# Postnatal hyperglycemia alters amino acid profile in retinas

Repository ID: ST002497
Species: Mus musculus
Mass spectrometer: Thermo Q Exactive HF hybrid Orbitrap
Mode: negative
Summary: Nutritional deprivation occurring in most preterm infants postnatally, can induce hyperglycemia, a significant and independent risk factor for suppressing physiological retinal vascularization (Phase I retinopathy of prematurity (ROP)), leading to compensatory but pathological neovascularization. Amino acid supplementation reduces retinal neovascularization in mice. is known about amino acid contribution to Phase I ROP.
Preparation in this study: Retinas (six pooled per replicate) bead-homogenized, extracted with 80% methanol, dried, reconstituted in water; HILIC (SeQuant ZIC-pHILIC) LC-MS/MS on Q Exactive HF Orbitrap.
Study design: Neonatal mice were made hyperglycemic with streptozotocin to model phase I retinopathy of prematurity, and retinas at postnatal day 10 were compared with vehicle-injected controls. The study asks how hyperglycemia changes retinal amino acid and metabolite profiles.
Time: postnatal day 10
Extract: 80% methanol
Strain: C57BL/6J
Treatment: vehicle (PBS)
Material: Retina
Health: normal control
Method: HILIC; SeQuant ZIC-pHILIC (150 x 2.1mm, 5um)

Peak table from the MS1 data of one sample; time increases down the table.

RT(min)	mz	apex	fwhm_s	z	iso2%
8.25	490.1321	1.8e4	15	-	-
8.25	96.0555	1.8e4	27	-	-
8.25	191.0929	1.7e4	8	-	-
8.27	91.0289	8.8e4	15	-	-
8.27	148.0504	5.8e4	10	-	-
8.27	136.0504	5.5e4	11	-	-
8.27	150.0661	5.3e4	11	-	-
8.27	105.0446	3.6e4	11	-	-
8.27	95.0238	2.5e4	15	-	-
8.27	165.0771	1.9e4	17	-	-
8.27	173.0824	1.8e4	10	-	-
8.27	134.0712	1.7e4	11	-	-
8.30	122.9664	3.0e4	26	-	-
8.30	68.0129	2.0e4	8	-	-
8.32	94.9628	3.6e4	49	-	-
8.32	166.9563	2.6e4	31	-	-
8.32	199.0368	2.5e4	16	-	-
8.32	127.0753	2.5e4	19	-	-
8.32	468.1499	2.2e4	14	-	-
8.32	347.0729	1.9e4	14	-	-
8.34	156.9419	3.4e4	26	-	-
8.34	134.9719	2.0e4	25	-	-
8.37	304.0524	6.2e4	14	1	-
8.37	243.1457	5.4e4	17	1	-
8.37	162.9590	3.5e4	22	-	-
8.37	212.9999	2.7e4	17	-	-
8.39	264.0598	1.3e5	15	1	-
8.39	326.0602	6.1e4	15	1	-
8.39	485.1638	2.9e4	13	-	-
8.39	150.9923	2.9e4	19	-	-
8.39	188.9384	2.9e4	25	-	-
8.39	507.1457	2.5e4	11	-	-
8.39	370.0242	2.3e4	14	-	-
8.41	347.0253	8.3e4	19	1	-
8.41	108.0191	4.6e4	35	-	-
8.41	243.0747	2.6e4	15	-	-
8.41	194.9389	2.6e4	26	-	-
8.41	384.0604	2.0e4	17	-	-
8.43	226.9957	1.6e5	28	1	32
8.43	303.0592	6.0e4	12	1	12
8.43	152.0220	5.2e4	17	-	-
8.43	89.0383	3.8e4	26	-	-
8.43	235.0078	2.3e4	12	-	-
8.43	393.0907	2.2e4	14	-	-
8.43	194.8677	2.1e4	19	-	-
8.43	184.9670	2.0e4	38	-	-
8.45	325.0417	6.5e4	12	1	16
8.45	214.0210	3.9e4	17	-	-
8.45	343.0528	2.7e4	17	-	-
8.45	175.0238	2.5e4	18	-	-
8.45	306.0575	1.9e4	17	-	-
8.48	365.0358	5.7e4	46	-	-
8.48	185.0922	4.8e4	17	-	-
8.48	415.1092	4.1e4	10	-	-
8.48	395.0954	3.3e4	13	1	-
8.48	134.0269	3.2e4	14	-	-
8.48	265.0438	2.5e4	17	-	-
8.50	187.0966	1.3e5	15	1	-
8.50	96.9762	9.8e4	147	-	-
8.50	195.0435	9.0e4	18	-	-
8.50	145.0509	4.3e4	9	-	-
8.50	222.0976	4.0e4	19	-	-
8.50	417.0779	2.3e4	13	-	-
8.50	437.0913	1.9e4	11	-	-
8.53	210.0764	7.8e4	15	1	-
8.53	324.0576	6.3e4	19	-	-
8.53	153.0293	5.9e4	18	-	-
8.53	393.1276	5.9e4	13	1	-
8.53	346.0399	1.8e4	22	-	-
8.55	177.0329	3.1e4	24	-	-
8.58	416.0935	2.7e4	22	-	-
8.60	150.0739	1.0e5	13	-	-
8.60	238.0385	1.9e4	16	-	-
8.60	391.5713	1.7e4	14	-	-
8.62	173.0557	1.5e5	13	1	-
8.62	159.0287	9.0e4	19	1	-
8.62	784.1511	3.3e4	14	1	-
8.62	236.0592	2.6e4	15	-	-
8.64	496.1049	6.9e4	15	1	-
8.64	232.0642	4.2e4	29	-	-
8.64	94.9623	3.4e4	9	-	-
8.64	376.1184	2.9e4	13	-	-
8.64	428.1419	2.8e4	14	-	-
8.64	372.9705	2.1e4	22	-	-
8.64	435.0888	1.8e4	15	-	-
8.67	151.0380	1.7e5	17	1	-
8.67	294.9930	1.1e5	20	-	-
8.67	345.0551	1.1e5	17	1	-
8.67	146.0811	5.6e4	16	-	-
8.67	474.1226	4.0e4	12	1	-
8.67	190.9699	3.1e4	9	-	-
8.67	361.1303	2.8e4	19	-	-
8.67	171.0667	2.7e4	14	-	-
8.67	336.8980	2.5e4	25	-	-
8.67	130.0398	2.5e4	23	-	-
8.67	128.9911	2.1e4	10	-	-
8.67	669.1367	1.7e4	10	-	-
8.67	339.0381	1.7e4	16	-	-
8.69	145.0509	7.2e4	20	1	-
8.69	293.9968	3.4e4	17	-	-
